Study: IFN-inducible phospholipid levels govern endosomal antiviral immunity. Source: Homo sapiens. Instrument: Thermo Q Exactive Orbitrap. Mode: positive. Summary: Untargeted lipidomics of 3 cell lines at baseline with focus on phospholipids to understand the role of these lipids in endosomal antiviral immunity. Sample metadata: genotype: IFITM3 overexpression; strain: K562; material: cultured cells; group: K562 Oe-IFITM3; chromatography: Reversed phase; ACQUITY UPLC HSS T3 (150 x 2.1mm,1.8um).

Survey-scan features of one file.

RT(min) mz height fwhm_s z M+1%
11.70 839.7090 1.5e4 3 - -
11.70 137.0797 1.1e4 112 - -
11.72 886.7851 9.5e4 7 1 60
11.72 226.1802 2.6e4 160 - -
11.72 210.1966 2.4e4 172 - -
11.72 903.7407 2.4e4 5 - -
11.72 940.8220 2.2e4 17 - -
11.72 965.8283 1.8e4 3 - -
11.72 266.2591 1.2e4 117 - -
11.72 253.2161 1.0e4 5 - -
11.72 420.3187 9.1e3 10 - -
11.73 213.1961 3.9e4 183 - -
11.73 670.6342 1.5e4 7 - -
11.75 853.7254 5.6e4 5 1 62
11.75 523.4719 3.9e4 14 1 45
11.75 549.4875 3.7e4 4 - -
11.75 869.6985 3.7e4 5 - -
11.75 801.6926 2.5e4 6 1 53
11.75 385.3467 2.4e4 207 - -
11.75 316.2120 1.5e4 146 - -
11.75 216.1596 1.3e4 80 - -
11.75 225.2154 9.5e3 85 - -
11.75 282.2791 8.6e3 10 - -
11.75 915.8143 7.1e4 7 1 53
11.75 879.7400 5.2e4 5 1 56
11.75 912.8004 5.2e4 5 - -
11.75 827.7095 4.0e4 5 1 57
11.75 843.6824 2.7e4 4 - -
11.75 575.5024 2.6e4 4 - -
11.75 169.1774 2.5e4 23 - -
11.75 976.8317 1.9e4 6 1 83
11.75 189.1386 1.1e4 60 - -
11.75 145.1416 9.1e3 68 - -
11.75 666.6387 7.8e3 8 - -
11.78 941.8262 3.8e4 7 1 73
11.78 905.7555 3.8e4 4 1 53
11.78 938.8152 3.2e4 5 1 75
11.78 682.6704 2.8e4 7 1 48
11.78 921.7298 2.4e4 4 - -
11.78 127.1181 2.3e4 31 - -
11.78 146.1176 2.1e4 227 - -
11.78 182.1653 1.9e4 207 - -
11.78 132.1331 1.9e4 30 - -
11.78 252.2433 1.4e4 139 - -
11.78 163.0754 1.2e4 74 - -
11.78 149.0598 9.1e3 7 - -
11.78 239.1490 9.0e3 9 - -
11.78 164.1435 8.7e3 8 - -
11.78 235.2257 8.2e3 4 - -
11.78 141.1333 5.8e4 35 - -
11.78 130.1228 5.4e4 251 - -
11.78 160.1332 4.5e4 212 - -
11.78 160.0969 2.9e4 137 - -
11.78 199.1882 1.5e4 151 - -
11.78 166.1591 1.2e4 127 - -
11.78 286.2376 9.4e3 10 - -
11.81 537.4874 2.2e4 16 - -
11.81 815.7088 2.1e4 4 - -
11.81 415.2112 1.1e4 43 - -
11.81 216.1960 1.1e4 128 - -
11.81 186.1853 9.8e3 52 - -
11.81 185.1285 8.0e3 5 - -
11.81 143.1261 3.7e4 187 - -
11.81 173.1285 3.6e4 198 - -
11.81 856.7757 2.3e4 5 1 63
11.81 140.1071 2.0e4 189 - -
11.81 841.7255 2.0e4 4 - -
11.81 155.1414 1.2e4 12 - -
11.81 141.1494 9.5e3 12 - -
11.81 238.2125 9.1e3 16 - -
11.81 200.1838 8.7e3 25 - -
11.81 213.2043 8.4e3 16 - -
11.83 914.8162 4.5e4 7 - -
11.83 978.8463 3.0e4 5 1 79
11.83 931.7711 1.2e4 4 - -
11.84 155.1485 7.0e4 30 - -
11.84 780.7431 4.6e4 3 1 49
11.84 696.6858 2.4e4 5 1 56
11.84 132.1340 1.6e4 9 - -
11.84 967.8434 1.4e4 7 1 91
11.84 134.1447 9.2e3 19 - -
11.84 202.1438 7.5e3 14 - -
11.86 141.1281 3.9e4 99 - -
11.86 425.2871 3.3e4 21 - -
11.86 360.2436 1.3e4 51 - -
11.86 376.2175 1.2e4 9 - -
11.86 807.7617 1.2e4 7 - -
11.86 172.1607 1.0e4 73 - -
11.86 127.1630 9.1e3 95 - -
11.86 131.1544 8.5e3 6 - -
11.86 295.2267 8.4e3 54 - -
11.86 167.0340 8.0e3 7 - -
11.87 881.7561 8.7e4 5 1 58
11.87 897.7300 8.0e4 5 1 64
11.87 943.8430 7.9e4 5 1 80
11.87 577.5187 7.8e4 5 1 37
11.87 199.1806 6.0e4 278 - -
11.87 603.5339 5.3e4 5 - -
11.87 907.7712 5.0e4 5 1 52
11.87 923.7455 4.8e4 5 1 74
11.87 551.5029 3.9e4 12 1 50
11.87 855.7399 3.6e4 5 1 72
11.87 871.7133 3.4e4 3 - -
11.87 152.1435 3.1e4 214 - -
11.87 127.1188 1.8e4 12 - -
11.87 136.0873 1.8e4 188 - -
11.87 934.8226 1.6e4 9 - -
11.87 459.3506 1.0e4 70 - -
11.87 404.2066 9.4e3 10 - -
11.89 908.8101 4.5e4 5 1 84
11.89 882.7945 3.1e4 9 1 69
11.89 185.1729 2.6e4 182 - -
11.89 829.7253 2.1e4 5 - -
11.89 969.8570 2.1e4 5 - -
11.89 214.2166 1.1e4 7 - -
11.89 1275.0893 9.9e3 21 - -
11.89 260.2584 9.4e3 9 - -
11.89 157.1547 8.9e3 27 - -
11.90 136.1122 2.8e4 250 - -
11.90 794.7583 1.2e4 3 - -
11.92 806.7587 1.9e4 7 - -
11.92 710.7018 1.8e4 7 1 64
11.93 910.8219 9.5e4 5 1 68
11.93 916.8319 9.2e4 5 - -
11.93 954.8431 7.4e4 11 1 66
11.93 884.8060 6.3e4 6 1 69
11.93 858.7905 3.5e4 7 1 70
11.93 832.7745 3.0e4 9 1 50
11.93 565.5189 1.1e4 4 - -
11.93 256.1908 8.5e3 4 - -
11.95 980.8608 2.6e4 6 1 60
11.95 1225.9299 9.7e3 26 - -
11.95 267.2318 8.1e3 9 - -
11.96 820.7741 1.6e4 5 - -
11.96 1390.1761 9.9e3 33 - -
11.96 127.0831 8.4e3 7 - -
11.96 286.2375 8.2e3 57 - -
11.96 178.1590 7.4e3 9 - -
11.98 535.5082 1.3e4 4 - -
11.98 1276.0924 9.0e3 12 - -
11.99 834.7898 9.8e4 5 1 52
11.99 808.7742 7.9e4 4 1 51
11.99 945.8589 7.9e4 5 1 56
11.99 861.8096 4.8e4 9 - -
11.99 925.7610 4.3e4 4 1 69
11.99 899.7444 3.2e4 7 1 56
11.99 782.7590 2.5e4 4 - -
11.99 662.5862 2.4e4 4 - -
11.99 724.7177 1.9e4 4 1 44
11.99 971.8735 1.7e4 4 1 67
11.99 155.1337 1.4e4 7 - -
11.99 141.1205 1.4e4 28 - -
11.99 935.8006 1.1e4 4 - -
11.99 183.1493 7.6e3 6 - -
12.01 956.8628 5.9e4 7 1 80
12.01 909.7864 5.1e4 4 1 43
12.01 883.7723 3.7e4 4 1 44
12.01 920.8527 3.3e4 9 - -
12.01 605.5500 3.2e4 4 1 45
12.01 579.5347 2.5e4 4 - -
12.01 171.1379 1.1e4 69 - -
12.01 237.1848 8.9e3 11 - -
12.02 688.6024 1.1e5 5 1 49
12.02 936.8388 3.2e4 10 1 75
12.02 211.2169 2.4e4 164 - -
12.02 982.8717 1.8e4 10 1 74
12.02 199.1442 8.9e3 87 - -
12.04 822.7905 2.4e4 5 1 71
12.04 132.1331 2.3e4 14 - -
12.04 249.2482 1.8e4 10 - -
12.04 183.1939 1.3e4 11 - -
12.04 214.1802 7.0e3 7 - -
12.04 860.8060 8.5e4 9 - -
12.04 848.8061 3.0e4 7 1 54
12.04 142.1443 2.1e4 17 - -
12.04 738.7330 1.3e4 3 - -
12.04 283.1175 7.4e3 18 - -
12.04 1226.9313 7.3e3 7 - -
12.07 866.8164 8.7e4 5 1 60
12.07 918.8478 8.0e4 5 1 81
12.07 912.8372 7.1e4 5 1 56
12.07 938.8530 5.2e4 4 1 68
12.07 886.8215 5.0e4 7 1 74
12.07 714.6178 4.3e4 4 1 54
12.07 944.8628 1.7e4 6 - -
12.07 874.8221 1.2e4 6 - -
12.07 271.0505 1.2e4 102 - -
12.07 155.1379 8.2e3 21 - -
12.07 372.3189 9.3e3 36 - -
12.07 657.5847 8.5e3 16 - -
12.07 158.1176 7.8e3 40 - -
12.10 127.1279 2.9e4 45 - -
12.10 700.5702 1.1e4 64 - -
12.10 420.3185 8.2e3 37 - -
12.10 257.2670 7.0e3 9 - -
12.10 888.8369 7.5e4 9 1 69
12.10 589.5549 2.3e4 5 - -
12.10 139.1310 1.5e4 149 - -
12.10 128.1291 1.0e4 86 - -
12.10 164.1435 8.6e3 14 - -
12.10 1033.8658 8.2e3 13 - -
12.10 664.4575 8.2e3 10 - -
12.10 239.1489 7.8e3 47 - -
12.10 875.8235 7.4e3 6 - -
12.10 174.1278 7.3e3 8 - -
12.13 563.5396 6.5e4 5 1 42
12.13 155.1487 6.2e4 6 - -
12.13 537.5238 3.1e4 4 - -
12.13 984.8951 3.0e4 5 1 77
12.13 903.8511 1.7e4 6 - -
12.13 685.5313 1.3e4 4 - -
12.13 169.1338 9.5e3 93 - -
12.13 441.3935 8.8e3 41 - -
12.13 224.1646 6.2e3 8 - -
12.13 169.1641 4.2e4 56 - -
12.13 810.7903 3.5e4 3 1 53
12.13 127.1179 1.9e4 5 - -
12.13 973.8908 1.6e4 7 - -
12.13 877.8382 1.6e4 7 - -
12.13 669.5571 1.5e4 3 - -
12.13 395.3114 1.1e4 10 - -
12.13 147.1168 1.0e4 4 - -
12.13 230.1398 6.5e3 12 - -
12.15 155.1694 8.0e3 6 - -
12.15 253.2160 7.5e3 24 - -
12.15 149.0598 7.0e3 24 - -
12.16 127.1291 2.5e4 9 - -
12.16 207.1380 9.0e3 62 - -
12.16 413.3623 8.1e3 10 - -
12.16 202.1438 7.4e3 16 - -
12.18 141.1330 4.8e4 17 - -
12.18 850.8204 3.9e4 5 1 56
12.18 914.8505 2.0e4 12 1 83
12.18 155.2089 2.0e4 7 - -
12.18 183.1939 1.3e4 11 - -
12.18 972.8929 1.2e4 5 - -
12.18 824.8045 1.1e4 4 - -
12.18 299.2581 8.9e3 42 - -
12.18 188.1434 8.6e3 45 - -
12.18 225.1963 7.4e3 10 - -
12.18 159.1573 7.2e3 24 - -
12.18 363.2525 7.1e3 9 - -
12.18 267.2317 6.9e3 47 - -
12.19 154.1421 6.1e4 549 - -
12.19 946.8782 2.5e4 7 1 80
12.19 876.8356 2.3e4 4 - -
12.19 167.0340 6.9e3 11 - -
12.21 894.8474 4.2e4 6 1 77
12.21 920.8631 4.1e4 7 1 54
12.21 940.8682 1.8e4 6 1 84
12.21 150.1278 1.4e4 142 - -
12.21 127.0833 8.4e3 71 - -
12.21 433.0045 7.9e3 10 - -
12.21 898.6081 7.3e3 12 - -
12.22 127.1179 2.1e4 7 - -
12.22 256.1907 8.4e3 36 - -
12.22 197.1537 6.9e3 19 - -
12.24 916.8684 2.1e4 6 1 77
12.25 986.9099 6.4e4 5 1 69
12.25 869.7921 1.2e4 4 - -
12.25 144.1747 1.1e4 90 - -
12.25 1275.0876 7.3e3 10 - -
12.27 960.8944 9.2e4 5 1 69
12.27 591.5708 5.0e4 5 1 49
12.27 565.5553 3.2e4 4 1 44
12.27 671.5732 2.5e4 5 - -
12.27 905.8656 2.0e4 6 - -
12.27 290.0816 1.8e4 95 - -
12.27 249.2483 1.6e4 4 - -
12.27 707.6437 1.6e4 6 - -
12.27 1012.9251 1.6e4 5 - -
12.27 931.8796 1.2e4 4 - -
12.27 249.2432 1.0e4 14 - -
12.27 270.2428 1.0e4 83 - -
12.27 452.3211 9.1e3 14 - -
12.27 135.1169 8.8e3 9 - -
12.27 292.8758 7.2e3 8 - -
12.27 183.1493 7.1e3 36 - -
12.27 332.3311 6.3e3 7 - -
12.27 140.1434 6.0e3 14 - -
12.28 908.8632 6.4e4 6 1 63
12.28 934.8788 5.9e4 6 1 66
12.28 1315.2031 4.9e4 4 1 90
12.28 838.8211 4.0e4 4 1 49
12.28 141.0914 1.9e4 24 - -
12.28 1289.1865 1.8e4 4 - -
12.28 180.1747 1.1e4 113 - -
12.28 243.1784 8.7e3 21 - -
12.28 476.3577 7.8e3 9 - -
12.28 214.2166 7.7e3 43 - -
12.28 179.1432 6.0e3 7 - -
12.30 155.0999 2.1e4 23 - -
12.30 692.6332 1.7e4 4 - -
12.30 155.1647 1.6e4 19 - -
12.30 217.0119 7.2e3 22 - -
12.30 263.2370 6.5e3 16 - -
12.31 132.1332 2.5e4 14 - -
12.31 155.1333 1.6e4 45 - -
12.31 382.9490 1.0e4 11 - -
12.31 253.1798 8.0e3 21 - -
12.31 285.2425 8.0e3 7 - -
12.31 169.1085 7.9e3 25 - -
12.33 169.1775 2.3e4 68 - -
12.33 878.8510 1.4e4 5 1 77
12.33 213.2043 7.4e3 45 - -
12.33 209.1535 6.7e3 10 - -
12.34 282.2790 1.1e4 59 - -
12.34 255.0178 1.0e4 43 - -
12.34 157.1547 7.9e3 62 - -
12.34 185.1285 7.9e3 57 - -
12.34 413.3621 7.7e3 7 - -
12.34 740.6739 7.3e3 21 - -
12.34 234.9173 7.1e3 17 - -
12.34 225.9976 6.9e3 5 - -
12.34 196.1332 6.8e3 14 - -
12.34 142.0863 6.8e3 20 - -
12.34 235.9870 6.8e3 20 - -
12.34 680.4816 6.2e3 11 - -
12.36 922.8787 4.6e4 5 1 58
12.36 948.8941 3.1e4 7 1 76
12.36 974.9099 1.6e4 7 1 85
12.36 194.9605 9.5e3 50 - -
12.36 169.2312 7.0e3 43 - -
12.36 531.4396 6.4e3 5 - -
12.36 700.5981 6.0e3 9 - -
12.36 172.1696 9.5e3 99 - -
12.36 197.2101 8.6e3 12 - -
12.36 223.1692 5.9e3 7 - -
12.39 141.1330 5.3e4 16 - -
12.39 132.1332 3.5e4 7 - -
12.39 127.1182 2.2e4 34 - -
12.39 1389.1716 7.7e3 10 - -
12.39 351.0012 6.5e3 7 - -
12.39 918.8835 2.6e4 5 1 57
12.39 1014.9410 2.4e4 5 1 77
12.39 140.1264 1.3e4 149 - -
12.39 492.4040 7.7e3 17 - -
12.39 255.1953 6.9e3 11 - -
12.39 197.1651 6.3e3 9 - -
12.42 988.9259 4.3e4 6 1 69
12.42 892.8679 4.0e4 5 1 68
12.42 164.1435 7.5e3 67 - -
12.42 182.1735 7.1e3 8 - -
12.42 155.1690 7.0e3 6 - -
12.42 962.9103 4.7e4 5 1 49
12.42 866.8527 1.4e4 4 - -
12.42 272.1853 8.9e3 7 - -
12.42 167.0340 6.7e3 16 - -
12.42 220.0024 6.6e3 11 - -
12.42 419.1694 6.6e3 7 - -
12.44 155.1481 6.2e4 19 - -
12.44 936.8946 4.2e4 6 1 66
12.45 668.6334 2.5e4 4 - -
12.45 159.1573 8.6e3 12 - -
12.45 657.5842 7.7e3 12 - -
12.45 332.3309 7.7e3 9 - -
12.45 214.1801 7.6e3 12 - -
12.45 224.1646 7.2e3 17 - -
12.47 257.2668 8.6e3 34 - -
12.47 197.1937 7.5e3 8 - -
12.47 225.9974 7.0e3 12 - -
12.47 170.1613 6.7e3 9 - -
12.48 243.0317 7.5e3 61 - -
12.50 154.1202 4.6e4 67 - -
12.50 950.9107 3.2e4 5 1 67
12.50 196.1576 1.7e4 32 - -
12.50 155.1740 1.5e4 12 - -
12.50 976.9261 1.3e4 5 - -
12.50 235.2282 1.3e4 10 - -
12.50 176.1645 8.5e3 33 - -
12.50 170.1479 8.3e3 8 - -
12.50 202.1438 7.8e3 22 - -
12.50 285.2512 6.4e3 10 - -
12.50 166.1227 6.4e3 9 - -
12.50 188.1646 6.3e3 10 - -
12.50 196.1890 6.0e3 10 - -
12.50 1002.9382 5.9e3 3 1 89
12.51 155.1007 1.8e4 7 - -
12.51 977.9284 1.4e4 6 - -
12.53 946.9153 1.3e4 5 - -
12.53 220.0335 6.7e3 7 - -
12.53 194.1541 6.5e3 36 - -
12.56 141.1329 5.2e4 29 - -
12.56 1016.9571 1.9e4 4 1 63
12.56 155.1359 1.2e4 9 - -
12.56 217.1113 8.5e3 42 - -
12.56 174.1278 7.8e3 56 - -
12.56 226.0228 7.4e3 43 - -
12.57 266.2437 9.3e4 57 1 18
12.57 155.1479 6.3e4 16 - -
12.57 252.2280 5.2e4 60 - -
12.57 132.1332 4.0e4 40 - -
12.57 249.2400 2.0e4 45 - -
12.57 155.2078 1.9e4 31 - -
12.57 155.1752 1.9e4 117 - -
12.57 990.9409 1.5e4 3 1 97
12.57 382.9491 1.5e4 21 - -
12.57 223.1763 1.5e4 36 - -
12.57 141.1204 1.4e4 34 - -
12.57 132.1805 1.3e4 41 - -
